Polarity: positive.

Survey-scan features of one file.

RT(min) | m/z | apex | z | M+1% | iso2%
15.60 | 522.474 | 5.2e1 | - | - | -
15.60 | 660.593 | 4.4e1 | - | - | -
15.60 | 406.304 | 3.8e1 | - | - | -
15.60 | 165.991 | 3.3e1 | - | - | -
15.60 | 572.481 | 2.6e1 | - | - | -
15.60 | 589.512 | 2.6e1 | - | - | -
15.60 | 558.473 | 2.3e1 | - | - | -
15.60 | 167.989 | 1.5e1 | - | - | -
15.60 | 712.629 | 1.5e1 | - | - | -
15.60 | 727.639 | 1.0e1 | - | - | -
15.60 | 685.626 | 1.0e1 | - | - | -
15.61 | 532.460 | 3.7e1 | - | - | -
15.62 | 582.560 | 6.1e1 | - | - | -
15.62 | 540.514 | 5.9e1 | - | - | -
15.62 | 658.578 | 4.1e1 | - | - | -
15.62 | 617.544 | 2.8e1 | - | - | -
15.62 | 680.653 | 2.4e1 | - | - | -
15.62 | 527.509 | 2.1e1 | - | - | -
15.62 | 715.154 | 1.3e1 | - | - | -
15.63 | 536.494 | 6.0e1 | - | - | -
15.63 | 526.497 | 5.8e1 | - | - | -
15.63 | 619.553 | 3.4e1 | - | - | -
15.63 | 284.903 | 2.9e1 | - | - | -
15.63 | 413.253 | 2.8e1 | - | - | -
15.63 | 468.430 | 1.8e1 | - | - | -
15.63 | 450.366 | 1.2e1 | - | - | -
15.64 | 140.997 | 5.6e1 | - | - | -
15.64 | 586.489 | 3.4e1 | - | - | -
15.64 | 511.471 | 2.2e1 | - | - | -
15.64 | 738.638 | 1.4e1 | - | - | -
15.64 | 610.586 | 4.9e1 | - | - | -
15.64 | 223.987 | 3.5e1 | - | - | -
15.64 | 621.579 | 3.3e1 | - | - | -
15.64 | 633.571 | 2.9e1 | - | - | -
15.64 | 587.494 | 2.6e1 | - | - | -
15.64 | 684.595 | 2.2e1 | - | - | -
15.64 | 471.297 | 2.1e1 | - | - | -
15.64 | 963.497 | 1.7e1 | - | - | -
15.65 | 534.467 | 5.2e1 | 1 | 53 | -
15.65 | 664.614 | 4.3e1 | - | - | -
15.65 | 555.540 | 3.4e1 | - | - | -
15.65 | 521.447 | 2.1e1 | - | - | -
15.65 | 452.397 | 1.1e1 | - | - | -
15.65 | 157.090 | 1.0e1 | - | - | -
15.66 | 579.530 | 4.3e1 | - | - | -
15.66 | 614.536 | 3.7e1 | - | - | -
15.66 | 716.659 | 2.3e1 | - | - | -
15.66 | 762.693 | 1.7e1 | - | - | -
15.66 | 515.521 | 7.1e0 | - | - | -
15.67 | 338.331 | 5.9e1 | - | - | -
15.67 | 648.597 | 5.3e1 | - | - | -
15.67 | 560.488 | 3.5e1 | - | - | -
15.68 | 406.312 | 4.6e1 | - | - | -
15.68 | 551.494 | 3.9e1 | - | - | -
15.68 | 583.554 | 3.1e1 | - | - | -
15.68 | 533.459 | 1.8e1 | - | - | -
15.69 | 618.562 | 5.7e1 | - | - | -
15.69 | 548.488 | 5.6e1 | - | - | -
15.69 | 675.610 | 2.6e1 | - | - | -
15.69 | 146.983 | 2.5e1 | - | - | -
15.69 | 927.181 | 1.9e1 | - | - | -
15.69 | 576.509 | 6.0e1 | - | - | -
15.69 | 522.469 | 4.5e1 | - | - | -
15.69 | 539.504 | 3.7e1 | - | - | -
15.69 | 142.993 | 2.7e1 | - | - | -
15.69 | 494.443 | 2.7e1 | 3 | 45 | -
15.69 | 514.507 | 2.1e1 | - | - | -
15.69 | 114.019 | 1.7e1 | - | - | -
15.69 | 487.224 | 1.6e1 | - | - | -
15.70 | 610.577 | 4.9e1 | - | - | -
15.70 | 595.558 | 3.6e1 | - | - | -
15.70 | 561.479 | 3.0e1 | - | - | -
15.70 | 497.467 | 1.3e1 | - | - | -
15.70 | 156.992 | 1.2e1 | - | - | -
15.71 | 646.589 | 4.9e1 | - | - | -
15.71 | 579.535 | 3.9e1 | - | - | -
15.71 | 609.572 | 3.1e1 | - | - | -
15.71 | 229.137 | 2.0e1 | - | - | -
15.71 | 492.425 | 1.9e1 | - | - | -
15.71 | 728.662 | 1.7e1 | - | - | -
15.72 | 510.474 | 5.4e1 | 1 | 44 | -
15.72 | 546.467 | 3.6e1 | - | - | -
15.72 | 690.636 | 3.5e1 | - | - | -
15.72 | 589.523 | 3.2e1 | - | - | -
15.72 | 671.578 | 2.8e1 | - | - | -
15.72 | 675.620 | 2.6e1 | - | - | -
15.72 | 138.981 | 1.7e1 | - | - | -
15.73 | 628.548 | 4.1e1 | - | - | -
15.73 | 690.646 | 3.7e1 | - | - | -
15.73 | 933.550 | 2.9e1 | - | - | -
15.73 | 523.473 | 2.2e1 | - | - | -
15.73 | 712.624 | 2.1e1 | - | - | -
15.73 | 571.573 | 1.2e1 | - | - | -
15.73 | 102.097 | 9.7e0 | - | - | -
15.74 | 525.488 | 2.9e1 | - | - | -
15.74 | 165.991 | 2.6e1 | - | - | -
15.74 | 427.279 | 2.1e1 | - | - | -
15.74 | 559.335 | 1.2e1 | - | - | -
15.74 | 648.594 | 5.6e1 | - | - | -
15.74 | 676.626 | 4.4e1 | - | - | -
15.74 | 702.638 | 4.2e1 | - | - | -
15.74 | 619.564 | 3.9e1 | - | - | -
15.74 | 647.584 | 3.5e1 | - | - | -
15.74 | 701.609 | 2.5e1 | - | - | -
15.74 | 101.019 | 1.7e1 | - | - | -
15.75 | 144.986 | 5.6e1 | - | - | -
15.75 | 602.534 | 5.2e1 | - | - | -
15.75 | 551.508 | 4.1e1 | - | - | -
15.75 | 563.493 | 3.1e1 | - | - | -
15.75 | 670.580 | 3.0e1 | - | - | -
15.75 | 273.161 | 2.2e1 | - | - | -
15.75 | 587.491 | 2.0e1 | - | - | -
15.75 | 671.594 | 1.9e1 | - | - | -
15.76 | 686.616 | 2.9e1 | - | - | -
15.76 | 707.628 | 1.5e1 | - | - | -
15.76 | 928.157 | 1.4e1 | - | - | -
15.77 | 522.478 | 5.7e1 | - | - | -
15.77 | 607.552 | 4.2e1 | - | - | -
15.77 | 534.469 | 4.2e1 | - | - | -
15.77 | 637.602 | 3.4e1 | - | - | -
15.77 | 642.551 | 3.4e1 | - | - | -
15.77 | 689.620 | 2.5e1 | - | - | -
15.77 | 687.609 | 1.8e1 | - | - | -
15.77 | 640.643 | 1.5e1 | - | - | -
15.77 | 102.133 | 1.5e1 | - | - | -
15.78 | 526.498 | 6.0e1 | - | - | -
15.78 | 660.588 | 5.2e1 | - | - | -
15.78 | 581.543 | 3.9e1 | - | - | -
15.78 | 631.551 | 3.7e1 | - | - | -
15.78 | 586.503 | 3.1e1 | - | - | -
15.78 | 480.420 | 2.8e1 | - | - | -
15.78 | 568.410 | 2.1e1 | - | - | -
15.79 | 395.205 | 6.0e1 | - | - | -
15.79 | 588.515 | 5.1e1 | - | - | -
15.79 | 581.553 | 5.1e1 | - | - | -
15.79 | 574.500 | 5.0e1 | - | - | -
15.79 | 674.608 | 4.6e1 | - | - | -
15.79 | 186.981 | 3.5e1 | - | - | -
15.79 | 498.468 | 2.9e1 | - | - | -
15.79 | 625.596 | 2.5e1 | - | - | -
15.79 | 142.995 | 2.2e1 | - | - | -
15.80 | 522.466 | 4.4e1 | - | - | -
15.80 | 542.536 | 3.0e1 | - | - | -
15.80 | 627.519 | 2.4e1 | - | - | -
15.80 | 500.490 | 1.4e1 | - | - | -
15.80 | 354.175 | 1.3e1 | - | - | -
15.80 | 560.479 | 4.6e1 | - | - | -
15.80 | 243.883 | 4.1e1 | - | - | -
15.80 | 706.655 | 3.0e1 | - | - | -
15.80 | 541.517 | 2.7e1 | - | - | -
15.80 | 482.448 | 2.6e1 | - | - | -
15.80 | 103.963 | 2.2e1 | - | - | -
15.80 | 547.476 | 1.8e1 | - | - | -
15.80 | 730.683 | 1.5e1 | - | - | -
15.81 | 565.513 | 5.3e1 | - | - | -
15.81 | 567.527 | 4.8e1 | - | - | -
15.81 | 678.632 | 4.5e1 | - | - | -
15.81 | 556.533 | 2.8e1 | - | - | -
15.81 | 716.645 | 2.7e1 | - | - | -
15.81 | 667.652 | 1.9e1 | - | - | -
15.82 | 664.614 | 4.5e1 | - | - | -
15.82 | 182.963 | 3.5e1 | - | - | -
15.82 | 494.431 | 3.3e1 | - | - | -
15.82 | 146.984 | 2.7e1 | - | - | -
15.82 | 115.970 | 1.6e1 | - | - | -
15.82 | 102.130 | 1.5e1 | - | - | -
15.83 | 605.537 | 4.7e1 | - | - | -
15.83 | 517.421 | 1.2e1 | - | - | -
15.83 | 611.450 | 8.1e0 | - | - | -
15.84 | 623.581 | 3.8e1 | - | - | -
15.84 | 553.519 | 3.7e1 | - | - | -
15.84 | 645.560 | 3.2e1 | - | - | -
15.84 | 708.656 | 2.8e1 | - | - | -
15.84 | 484.460 | 2.6e1 | - | - | -
15.84 | 750.690 | 1.7e1 | - | - | -
15.84 | 499.478 | 1.6e1 | - | - | -
15.85 | 692.643 | 3.9e1 | - | - | -
15.85 | 584.565 | 3.4e1 | - | - | -
15.85 | 523.472 | 2.7e1 | - | - | -
15.85 | 687.620 | 2.0e1 | - | - | -
15.85 | 513.492 | 1.4e1 | - | - | -
15.85 | 138.981 | 1.4e1 | - | - | -
15.85 | 100.962 | 1.3e1 | - | - | -
15.85 | 540.512 | 5.7e1 | - | - | -
15.85 | 644.560 | 4.6e1 | - | - | -
15.85 | 528.516 | 3.2e1 | - | - | -
15.85 | 611.588 | 2.9e1 | - | - | -
15.85 | 707.678 | 2.1e1 | - | - | -
15.85 | 544.449 | 1.8e1 | - | - | -
15.86 | 676.622 | 5.6e1 | - | - | -
15.86 | 485.317 | 5.3e1 | - | - | -
15.86 | 546.466 | 3.5e1 | - | - | -
15.86 | 569.544 | 3.3e1 | - | - | -
15.86 | 145.959 | 3.0e1 | - | - | -
15.86 | 732.659 | 2.1e1 | - | - | -
15.87 | 646.577 | 5.7e1 | - | - | -
15.87 | 666.639 | 4.1e1 | - | - | -
15.87 | 595.570 | 3.6e1 | - | - | -
15.87 | 532.456 | 3.1e1 | - | - | -
15.87 | 651.604 | 2.8e1 | - | - | -
